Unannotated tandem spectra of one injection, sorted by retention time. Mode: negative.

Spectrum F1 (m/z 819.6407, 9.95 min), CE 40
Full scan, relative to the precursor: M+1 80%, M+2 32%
759.6199 (46), 745.5568 (11), 627.5220 (100), 301.8037 (67), 255.1081 (11), 59.0125 (12)

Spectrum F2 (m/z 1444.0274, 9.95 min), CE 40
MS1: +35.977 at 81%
1444.0255 (100), 1293.8868 (9), 817.6258 (9), 699.4961 (21), 687.4990 (20), 462.3264 (8), 417.2415 (11), 314.2213 (8), 301.7872 (16), 295.2650 (8), 281.2487 (95), 280.2332 (7), 269.2487 (40), 255.9183 (7), 255.2316 (16), 253.2177 (10), 152.9949 (51)

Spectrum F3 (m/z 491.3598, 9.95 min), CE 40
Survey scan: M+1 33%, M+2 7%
485.7427 (83), 301.8055 (96), 301.7751 (100), 216.0902 (70)

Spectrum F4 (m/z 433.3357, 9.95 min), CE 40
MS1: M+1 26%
312.9591 (13), 301.7891 (23), 245.0938 (12), 59.0125 (100)

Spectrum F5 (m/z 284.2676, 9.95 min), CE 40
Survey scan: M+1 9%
284.2672 (100), 246.2683 (3), 206.6683 (4), 126.1728 (4), 119.0316 (4), 60.1266 (4)

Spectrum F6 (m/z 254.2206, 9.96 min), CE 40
254.2204 (100), 145.7895 (8), 118.0727 (7), 106.8459 (6), 95.7385 (8), 67.1083 (6)

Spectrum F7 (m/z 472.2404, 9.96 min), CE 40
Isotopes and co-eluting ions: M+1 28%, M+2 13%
412.9242 (15), 301.7904 (79), 137.9422 (15), 65.0188 (16), 61.9869 (100)

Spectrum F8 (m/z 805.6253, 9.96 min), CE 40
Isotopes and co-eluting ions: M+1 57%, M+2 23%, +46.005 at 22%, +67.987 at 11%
788.1616 (30), 759.6129 (52), 627.5216 (100), 549.6520 (33), 301.7859 (51), 167.0574 (28), 151.8048 (27), 80.9894 (28), 59.0125 (26)

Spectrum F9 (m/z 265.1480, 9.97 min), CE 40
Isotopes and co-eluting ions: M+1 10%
265.1480 (97), 96.9588 (100)

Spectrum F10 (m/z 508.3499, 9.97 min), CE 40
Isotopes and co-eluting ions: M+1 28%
301.7842 (100), 253.0823 (21), 68.0595 (17), 61.9871 (65), 59.0126 (25)

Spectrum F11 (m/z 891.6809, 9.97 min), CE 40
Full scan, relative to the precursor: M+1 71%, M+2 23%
831.6611 (53), 741.6083 (71), 699.5605 (100), 695.3237 (36), 474.3530 (34), 301.7806 (36), 201.2580 (32), 138.0152 (35), 86.9519 (35)

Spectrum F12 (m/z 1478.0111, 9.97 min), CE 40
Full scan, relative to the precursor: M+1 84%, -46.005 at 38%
1293.2882 (7), 654.9280 (7), 367.7120 (6), 336.2446 (5), 301.8045 (17), 283.2651 (7), 282.2525 (28), 281.2486 (100), 254.9435 (10), 231.0538 (7), 212.8676 (6), 152.9946 (38)

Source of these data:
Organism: Homo sapiens; Rickettsia parkeri
Acquired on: Thermo Q Exactive HF hybrid Orbitrap
Time: 4 days
Strain: A549
Treatment: Rickettsia parkeri infection
Material: A549 cells
Dataset: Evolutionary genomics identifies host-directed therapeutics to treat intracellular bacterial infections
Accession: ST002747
